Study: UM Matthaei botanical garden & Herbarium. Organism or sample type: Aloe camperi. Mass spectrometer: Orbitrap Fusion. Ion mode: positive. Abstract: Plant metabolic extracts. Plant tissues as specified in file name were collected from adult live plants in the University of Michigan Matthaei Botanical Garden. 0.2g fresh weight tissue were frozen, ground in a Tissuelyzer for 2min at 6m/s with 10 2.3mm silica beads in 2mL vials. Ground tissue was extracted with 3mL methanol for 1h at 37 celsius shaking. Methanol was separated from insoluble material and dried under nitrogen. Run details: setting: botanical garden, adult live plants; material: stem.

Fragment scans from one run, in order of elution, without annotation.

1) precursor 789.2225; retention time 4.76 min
{"mz": [109.029, 217.049, 235.060, 249.075, 343.081, 361.091, 379.101, 411.129, 505.133, 627.168],
 "intensity": [41, 999, 102, 612, 125, 373, 209, 31, 31, 46]}

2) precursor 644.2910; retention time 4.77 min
{"mz": [167.070, 229.085, 291.101, 319.096, 323.127, 330.109, 351.122, 368.125, 383.148, 415.174],
 "intensity": [71, 37, 39, 42, 64, 74, 154, 39, 999, 216]}

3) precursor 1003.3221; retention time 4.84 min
{"mz": [145.029, 147.044, 177.054, 247.096, 259.096, 289.106, 313.106, 343.115, 355.118, 373.127, 391.138, 409.151, 447.143, 465.154, 585.195, 593.158],
 "intensity": [64, 51, 999, 101, 125, 214, 94, 33, 154, 54, 178, 109, 140, 414, 161, 33]}

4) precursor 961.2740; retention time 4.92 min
{"mz": [147.044, 245.044, 273.074, 289.107, 309.096, 315.086, 355.115, 381.097, 491.133, 515.133, 533.143, 557.142, 569.141, 599.152, 653.185, 679.181, 695.197],
 "intensity": [472, 54, 60, 39, 64, 425, 57, 115, 413, 63, 999, 170, 52, 189, 46, 33, 58]}

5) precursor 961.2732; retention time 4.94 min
{"mz": [147.044, 207.066, 245.045, 273.076, 289.107, 291.086, 309.096, 315.086, 339.086, 355.119, 381.097, 491.133, 515.136, 533.144, 557.141, 569.148, 599.150, 653.187, 679.181, 695.203, 745.726, 799.228, 815.261],
 "intensity": [542, 43, 53, 62, 51, 32, 62, 437, 48, 61, 137, 392, 57, 999, 133, 33, 182, 34, 54, 69, 34, 38, 32]}

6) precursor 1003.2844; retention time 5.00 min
{"mz": [147.043, 233.081, 241.050, 249.075, 385.091, 473.125, 567.189, 575.150, 593.164, 653.183, 701.184, 719.195, 737.207, 755.219],
 "intensity": [35, 58, 33, 114, 42, 70, 108, 39, 999, 78, 53, 222, 340, 118]}

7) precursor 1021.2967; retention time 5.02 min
{"mz": [217.049, 233.080, 249.076, 259.060, 275.091, 299.089, 343.080, 361.091, 379.102, 395.132, 403.101, 447.143, 473.123, 487.124, 505.132, 541.154, 575.153, 593.165, 599.157, 611.175, 617.162, 671.194, 701.186, 719.194, 737.206, 755.212, 773.225, 1021.296],
 "intensity": [202, 747, 582, 161, 171, 106, 112, 350, 179, 179, 162, 106, 257, 133, 133, 133, 262, 999, 168, 564, 113, 109, 104, 516, 745, 229, 310, 126]}

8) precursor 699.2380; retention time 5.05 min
{"mz": [127.039, 147.044, 151.039, 168.066, 177.055, 191.070, 206.081, 247.108, 249.075, 265.118, 289.118, 294.096, 307.128, 349.140, 373.140, 391.149, 397.140, 409.160, 415.149, 433.160, 451.170, 699.237],
 "intensity": [49, 107, 40, 31, 112, 49, 35, 94, 441, 54, 204, 62, 280, 172, 53, 285, 55, 63, 214, 999, 597, 77]}

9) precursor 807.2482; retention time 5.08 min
{"mz": [177.055, 207.065, 231.064, 249.075, 261.075, 273.075, 291.086, 309.096, 317.081, 344.067, 345.073, 495.142, 505.124, 507.141, 524.146, 525.153, 531.141, 549.152, 561.155, 573.152, 579.169, 591.165, 609.176, 626.176, 627.180, 687.205, 711.203, 753.213],
 "intensity": [74, 999, 113, 62, 45, 184, 68, 71, 103, 94, 42, 35, 48, 158, 149, 917, 49, 138, 40, 69, 32, 126, 40, 31, 43, 759, 105, 36]}

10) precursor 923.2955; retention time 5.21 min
{"mz": [145.028, 147.044, 175.039, 177.054, 207.065, 247.096, 259.096, 289.106, 313.106, 321.096, 339.107, 355.117, 373.126, 391.137, 409.148, 435.143, 447.143, 465.154, 555.185, 585.196],
 "intensity": [83, 171, 67, 999, 357, 78, 112, 99, 60, 31, 49, 95, 37, 92, 54, 86, 71, 245, 73, 253]}

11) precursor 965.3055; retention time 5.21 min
{"mz": [147.044, 249.075, 259.097, 289.106, 355.116, 391.139, 409.148, 417.131, 435.143, 555.186],
 "intensity": [291, 999, 41, 104, 64, 51, 57, 56, 163, 122]}

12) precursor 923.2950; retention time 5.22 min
{"mz": [145.028, 177.054, 247.096, 259.096, 289.106, 313.106, 321.096, 339.105, 355.117, 391.138, 409.148, 447.142, 465.153, 585.195],
 "intensity": [71, 999, 56, 81, 78, 49, 43, 47, 74, 87, 54, 84, 286, 279]}

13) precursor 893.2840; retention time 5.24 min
{"mz": [145.028, 147.044, 177.054, 247.096, 259.096, 289.107, 313.107, 321.096, 339.106, 355.116, 391.138, 409.148, 417.132, 435.142, 465.152, 555.185, 585.196],
 "intensity": [74, 475, 999, 51, 83, 96, 56, 41, 38, 79, 83, 39, 75, 279, 57, 248, 60]}

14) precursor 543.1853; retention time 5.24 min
{"mz": [145.029, 147.044, 177.054, 203.071, 205.086, 217.085, 231.066, 231.103, 235.060, 243.102, 247.060, 247.096, 259.096, 261.040, 261.076, 273.076, 277.069, 301.073, 301.107, 313.107, 331.118, 339.108, 343.079, 349.127, 379.105, 397.115, 405.097, 423.147],
 "intensity": [66, 916, 999, 37, 187, 531, 40, 35, 63, 32, 357, 82, 37, 77, 30, 69, 84, 33, 174, 43, 154, 39, 82, 238, 31, 32, 81, 227]}

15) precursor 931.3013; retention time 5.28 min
{"mz": [147.044, 309.094, 313.090, 319.095, 335.128, 337.106, 347.093, 361.107, 365.101, 389.100, 403.116, 431.112, 449.118, 467.132, 485.144, 509.159, 527.169, 545.176, 551.171, 569.180, 593.178, 611.189, 629.199, 647.211, 665.221, 713.220, 731.229, 785.260],
 "intensity": [999, 101, 54, 103, 64, 387, 98, 73, 381, 65, 50, 169, 125, 139, 235, 103, 619, 103, 104, 101, 147, 195, 240, 505, 397, 83, 97, 80]}

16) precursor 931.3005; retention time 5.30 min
{"mz": [119.049, 147.044, 309.095, 319.096, 337.106, 347.092, 361.107, 365.101, 389.099, 403.116, 431.111, 449.122, 467.133, 485.145, 509.158, 527.169, 545.178, 551.172, 569.180, 593.180, 611.190, 629.200, 647.210, 665.221, 713.223, 731.231, 785.264, 811.262],
 "intensity": [58, 999, 82, 86, 385, 104, 58, 328, 75, 75, 134, 71, 150, 226, 79, 564, 104, 94, 85, 155, 167, 265, 519, 402, 70, 79, 64, 59]}

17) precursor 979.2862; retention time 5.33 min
{"mz": [125.023, 147.044, 271.097, 273.077, 289.106, 309.095, 313.106, 355.116, 409.147, 435.145, 491.134, 519.127, 533.143, 551.155, 555.186, 563.163, 575.155, 599.154, 617.163, 679.181, 697.182, 747.049],
 "intensity": [75, 999, 55, 47, 298, 56, 39, 133, 54, 68, 59, 60, 654, 290, 127, 31, 33, 243, 51, 122, 32, 39]}

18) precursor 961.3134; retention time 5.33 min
{"mz": [145.028, 147.044, 177.054, 249.075, 337.106, 347.092, 365.101, 403.115, 431.112, 449.122, 467.133, 485.143, 509.159, 527.168, 545.179, 551.165, 569.180, 593.179, 611.191, 623.213, 629.198, 647.212, 665.224, 689.218, 713.219, 731.235, 745.714, 841.268],
 "intensity": [108, 53, 999, 58, 234, 51, 165, 33, 92, 39, 46, 140, 40, 261, 31, 55, 44, 113, 85, 35, 140, 299, 196, 32, 74, 45, 44, 41]}

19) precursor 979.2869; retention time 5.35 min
{"mz": [125.023, 147.044, 271.096, 289.106, 309.097, 355.116, 409.147, 435.145, 533.143, 551.155, 555.185, 557.143, 599.153, 617.164, 679.179, 697.189],
 "intensity": [84, 999, 38, 211, 42, 74, 42, 127, 554, 237, 106, 37, 119, 41, 115, 40]}

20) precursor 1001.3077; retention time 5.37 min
{"mz": [147.044, 247.096, 259.096, 273.075, 289.106, 313.106, 353.079, 355.118, 381.074, 385.106, 391.138, 395.091, 397.105, 409.148, 413.101, 414.110, 415.117, 425.102, 431.111, 575.152, 593.164, 683.188, 700.199, 701.200, 719.207, 820.233, 821.243, 983.293],
 "intensity": [83, 195, 385, 80, 315, 271, 418, 246, 89, 641, 448, 87, 88, 81, 999, 95, 157, 96, 275, 250, 91, 227, 95, 575, 131, 285, 136, 247]}

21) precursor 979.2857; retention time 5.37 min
{"mz": [125.024, 147.044, 271.096, 289.106, 309.097, 313.106, 355.116, 409.148, 435.146, 491.134, 533.143, 551.153, 555.185, 557.145, 599.152, 617.163, 679.178],
 "intensity": [75, 999, 31, 178, 51, 38, 74, 39, 96, 35, 539, 220, 119, 31, 121, 38, 113]}

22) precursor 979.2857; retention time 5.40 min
{"mz": [125.023, 147.044, 249.075, 271.096, 289.106, 309.097, 355.117, 435.143, 491.130, 533.143, 551.153, 555.185, 557.139, 599.153, 617.169, 679.179, 697.190],
 "intensity": [34, 999, 53, 41, 174, 32, 57, 90, 63, 531, 274, 132, 31, 128, 33, 120, 50]}

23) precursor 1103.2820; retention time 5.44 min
{"mz": [279.064, 524.109, 697.148, 713.147, 715.157, 725.142, 731.151, 733.170, 742.145, 743.153, 745.166, 755.153, 759.150, 760.160, 761.163, 773.165, 785.158, 887.204, 905.202, 923.212],
 "intensity": [33, 100, 31, 34, 143, 220, 83, 128, 59, 913, 35, 66, 45, 62, 999, 64, 36, 46, 79, 51]}

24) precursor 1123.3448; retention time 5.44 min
{"mz": [119.049, 147.044, 289.105, 309.096, 337.033, 337.065, 527.191, 527.278, 531.163, 555.163, 573.174, 621.179, 639.189, 675.206, 687.180, 719.204, 745.842, 821.239, 839.245, 857.260, 1073.022, 1087.283, 1105.316],
 "intensity": [49, 999, 115, 80, 84, 62, 50, 52, 51, 64, 411, 164, 286, 67, 50, 82, 121, 141, 151, 69, 61, 56, 53]}

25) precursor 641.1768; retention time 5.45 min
{"mz": [147.044, 151.039, 167.070, 177.054, 181.049, 247.096, 249.075, 259.096, 289.107, 313.107, 355.117, 389.135, 391.137, 417.132, 435.143],
 "intensity": [999, 39, 33, 148, 40, 62, 754, 90, 157, 65, 65, 32, 38, 133, 326]}

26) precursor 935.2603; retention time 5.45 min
{"mz": [109.029, 147.044, 217.049, 235.059, 249.075, 343.081, 361.091, 379.101, 411.129, 489.119, 525.139, 627.170, 745.784],
 "intensity": [38, 246, 999, 143, 632, 88, 483, 234, 31, 35, 76, 128, 34]}

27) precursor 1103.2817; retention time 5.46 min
{"mz": [418.122, 524.110, 697.148, 715.152, 725.140, 730.145, 731.148, 733.169, 742.145, 743.153, 747.101, 755.159, 759.144, 760.165, 761.163, 779.162, 793.155, 887.184, 905.201, 923.216, 972.143],
 "intensity": [33, 71, 32, 137, 224, 37, 66, 147, 41, 906, 51, 48, 36, 35, 999, 34, 59, 59, 67, 62, 36]}

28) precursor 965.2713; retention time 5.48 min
{"mz": [109.028, 177.054, 217.049, 235.059, 249.075, 285.076, 343.081, 361.091, 379.102, 411.127, 519.126, 555.144, 627.171],
 "intensity": [38, 313, 999, 161, 697, 33, 102, 495, 217, 37, 50, 64, 132]}

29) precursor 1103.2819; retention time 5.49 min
{"mz": [418.126, 524.109, 697.148, 713.141, 715.158, 725.142, 731.152, 733.172, 741.134, 742.145, 743.153, 755.153, 759.146, 760.156, 761.163, 773.162, 869.192, 887.198, 905.204, 923.216],
 "intensity": [41, 123, 31, 38, 154, 268, 87, 45, 32, 104, 999, 88, 47, 107, 878, 72, 35, 60, 113, 76]}

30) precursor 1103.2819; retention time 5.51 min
{"mz": [279.064, 363.085, 418.123, 506.101, 524.110, 697.149, 710.128, 715.153, 725.142, 731.154, 733.166, 741.136, 742.143, 743.153, 747.229, 755.151, 759.145, 760.158, 761.164, 773.160, 779.170, 785.159, 887.187, 905.199, 923.211],
 "intensity": [33, 37, 45, 30, 112, 31, 33, 162, 264, 106, 56, 37, 95, 999, 31, 62, 66, 129, 925, 62, 33, 65, 32, 166, 90]}

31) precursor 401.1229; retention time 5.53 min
{"mz": [62.938, 64.025, 120.847, 167.070, 177.100, 183.065, 217.086, 271.143, 303.085, 315.084, 330.106, 351.122, 359.114, 383.148, 401.120],
 "intensity": [43, 42, 48, 220, 50, 45, 62, 52, 952, 70, 97, 92, 252, 191, 999]}

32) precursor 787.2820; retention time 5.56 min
{"mz": [147.044, 177.054, 247.096, 249.074, 259.096, 289.106, 313.106, 337.039, 355.116, 379.137, 389.139, 391.140, 417.133, 435.143, 461.182, 479.190, 555.184, 597.192, 625.228],
 "intensity": [999, 37, 76, 35, 99, 190, 64, 47, 104, 74, 38, 57, 222, 623, 31, 47, 49, 41, 222]}

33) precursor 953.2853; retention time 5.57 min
{"mz": [84.901, 120.908, 147.044, 207.065, 249.073, 273.076, 323.976, 353.101, 525.155, 549.149, 588.555, 627.173, 687.206, 692.560, 791.243, 833.239],
 "intensity": [38, 37, 999, 147, 61, 47, 43, 50, 193, 43, 50, 41, 437, 47, 75, 147]}

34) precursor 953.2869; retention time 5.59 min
{"mz": [119.049, 147.044, 207.065, 273.075, 309.097, 353.101, 507.143, 525.153, 627.182, 671.190, 687.205, 711.207, 723.204, 791.231, 833.234],
 "intensity": [35, 999, 124, 55, 59, 40, 35, 152, 34, 51, 346, 37, 30, 73, 129]}

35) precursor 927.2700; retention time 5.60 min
{"mz": [81.918, 119.146, 138.927, 147.044, 249.076, 259.060, 335.089, 337.031, 353.100, 365.103, 377.101, 395.112, 461.121, 479.130, 497.143, 515.151, 523.138, 541.153, 643.176, 659.880, 661.183, 730.890, 745.672, 746.631],
 "intensity": [52, 53, 64, 999, 168, 134, 64, 78, 94, 69, 205, 204, 78, 122, 80, 105, 247, 117, 556, 76, 123, 77, 163, 72]}

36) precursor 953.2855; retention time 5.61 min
{"mz": [119.049, 147.044, 207.065, 273.075, 309.097, 353.101, 507.141, 524.140, 525.153, 645.197, 671.188, 687.204, 711.214, 723.193, 753.212, 791.236, 833.238],
 "intensity": [41, 999, 117, 49, 48, 35, 36, 35, 183, 31, 37, 354, 30, 31, 31, 35, 100]}

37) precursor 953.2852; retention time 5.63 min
{"mz": [94.985, 130.872, 147.044, 207.065, 249.075, 309.098, 337.001, 337.036, 525.153, 553.919, 590.145, 591.159, 671.187, 687.201, 745.656, 833.238, 953.274],
 "intensity": [52, 57, 999, 164, 61, 62, 71, 67, 143, 58, 97, 81, 121, 331, 113, 181, 146]}

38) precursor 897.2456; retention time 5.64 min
{"mz": [151.039, 207.065, 239.070, 249.075, 281.081, 347.090, 487.131, 595.141],
 "intensity": [55, 38, 146, 999, 41, 107, 37, 34]}

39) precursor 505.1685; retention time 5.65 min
{"mz": [271.057, 431.094, 505.167],
 "intensity": [166, 999, 711]}

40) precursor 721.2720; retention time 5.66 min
{"mz": [71.101, 81.014, 82.867, 147.044, 161.096, 163.112, 249.075, 337.036, 337.069, 397.164, 559.216, 677.761],
 "intensity": [36, 36, 38, 39, 72, 44, 327, 60, 69, 99, 999, 56]}

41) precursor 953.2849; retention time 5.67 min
{"mz": [119.049, 147.044, 207.065, 273.075, 309.100, 524.144, 525.152, 627.182, 671.184, 687.207, 791.232, 833.244, 953.279],
 "intensity": [39, 999, 104, 48, 33, 55, 119, 34, 46, 351, 56, 110, 40]}

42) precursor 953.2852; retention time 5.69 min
{"mz": [147.044, 177.055, 207.064, 309.098, 313.966, 332.244, 353.103, 365.377, 525.153, 653.182, 687.207, 753.218, 833.252],
 "intensity": [999, 41, 155, 58, 32, 39, 37, 31, 120, 53, 382, 39, 148]}

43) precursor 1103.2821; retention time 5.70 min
{"mz": [279.065, 524.110, 562.168, 697.150, 713.142, 715.158, 725.141, 731.148, 733.168, 741.145, 742.146, 743.153, 755.152, 759.153, 760.160, 761.163, 767.158, 773.166, 785.164, 803.167, 869.186, 887.197, 905.204, 923.219],
 "intensity": [33, 149, 36, 36, 34, 162, 294, 82, 357, 30, 61, 999, 63, 68, 53, 980, 36, 48, 62, 44, 49, 56, 109, 68]}

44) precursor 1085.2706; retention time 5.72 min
{"mz": [85.029, 279.063, 337.013, 337.048, 523.098, 524.110, 697.144, 715.162, 725.144, 731.154, 733.169, 741.139, 742.141, 743.153, 745.167, 745.737, 755.153, 759.148, 761.164, 773.162, 775.168, 785.157, 803.166, 869.182, 887.191, 905.201, 923.218, 1049.268],
 "intensity": [32, 39, 40, 52, 36, 127, 37, 169, 293, 85, 259, 54, 62, 999, 34, 43, 55, 67, 736, 35, 34, 50, 36, 34, 50, 116, 65, 33]}

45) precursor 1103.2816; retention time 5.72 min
{"mz": [239.070, 279.065, 363.086, 524.109, 697.148, 715.158, 725.142, 731.152, 733.169, 742.146, 743.153, 755.152, 759.149, 760.154, 761.164, 773.161, 785.165, 803.171, 869.185, 887.195, 905.207, 923.214],
 "intensity": [32, 40, 31, 140, 42, 167, 268, 86, 289, 56, 999, 64, 55, 34, 988, 48, 49, 36, 37, 62, 100, 55]}

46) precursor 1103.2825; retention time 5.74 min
{"mz": [147.043, 221.180, 520.138, 524.108, 561.825, 586.827, 633.744, 713.143, 715.157, 725.139, 731.151, 733.167, 742.145, 743.152, 745.167, 755.156, 759.149, 760.156, 761.162, 785.158, 851.169, 869.186, 905.199, 923.208, 1094.890],
 "intensity": [33, 35, 34, 112, 35, 34, 33, 45, 126, 247, 96, 261, 33, 999, 39, 58, 83, 37, 933, 75, 40, 49, 97, 71, 39]}

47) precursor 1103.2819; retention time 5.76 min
{"mz": [523.099, 524.107, 697.148, 713.138, 715.155, 725.141, 730.144, 731.150, 733.166, 742.145, 743.153, 745.160, 755.150, 759.151, 760.150, 761.163, 773.155, 785.162, 793.159, 851.174, 887.193, 905.204, 923.212],
 "intensity": [35, 76, 45, 55, 143, 277, 38, 80, 49, 87, 973, 41, 55, 62, 82, 999, 55, 32, 38, 43, 65, 81, 95]}

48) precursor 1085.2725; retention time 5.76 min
{"mz": [524.111, 697.147, 713.141, 715.158, 725.143, 730.146, 731.152, 733.163, 741.141, 742.146, 743.153, 755.150, 759.152, 760.155, 761.163, 773.164, 785.156, 869.190, 887.188, 905.202, 923.216],
 "intensity": [47, 35, 45, 142, 264, 39, 80, 44, 34, 118, 999, 61, 80, 113, 972, 46, 48, 30, 40, 81, 85]}

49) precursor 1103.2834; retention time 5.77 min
{"mz": [523.100, 524.110, 713.143, 715.158, 725.143, 731.152, 733.170, 742.146, 743.153, 745.169, 755.153, 759.147, 760.157, 761.164, 773.162, 785.161, 793.150, 887.198, 905.205, 923.218],
 "intensity": [33, 55, 47, 130, 223, 78, 41, 77, 904, 32, 65, 61, 68, 999, 54, 40, 31, 51, 93, 89]}

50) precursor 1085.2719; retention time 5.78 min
{"mz": [523.102, 524.108, 697.148, 713.140, 715.161, 725.146, 730.144, 731.152, 733.169, 742.148, 743.153, 745.166, 755.151, 759.146, 760.157, 761.163, 773.161, 785.158, 869.178, 887.189, 905.206, 923.223],
 "intensity": [34, 44, 37, 48, 122, 242, 37, 72, 51, 78, 937, 31, 54, 89, 78, 999, 45, 46, 49, 44, 91, 95]}

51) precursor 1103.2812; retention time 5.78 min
{"mz": [523.103, 524.109, 713.144, 715.158, 725.143, 730.144, 731.154, 733.168, 742.147, 743.153, 745.162, 755.156, 759.148, 760.154, 761.163, 773.164, 785.162, 887.188, 905.204, 923.220],
 "intensity": [30, 48, 51, 132, 235, 36, 88, 52, 73, 945, 36, 59, 47, 79, 999, 67, 34, 57, 89, 92]}
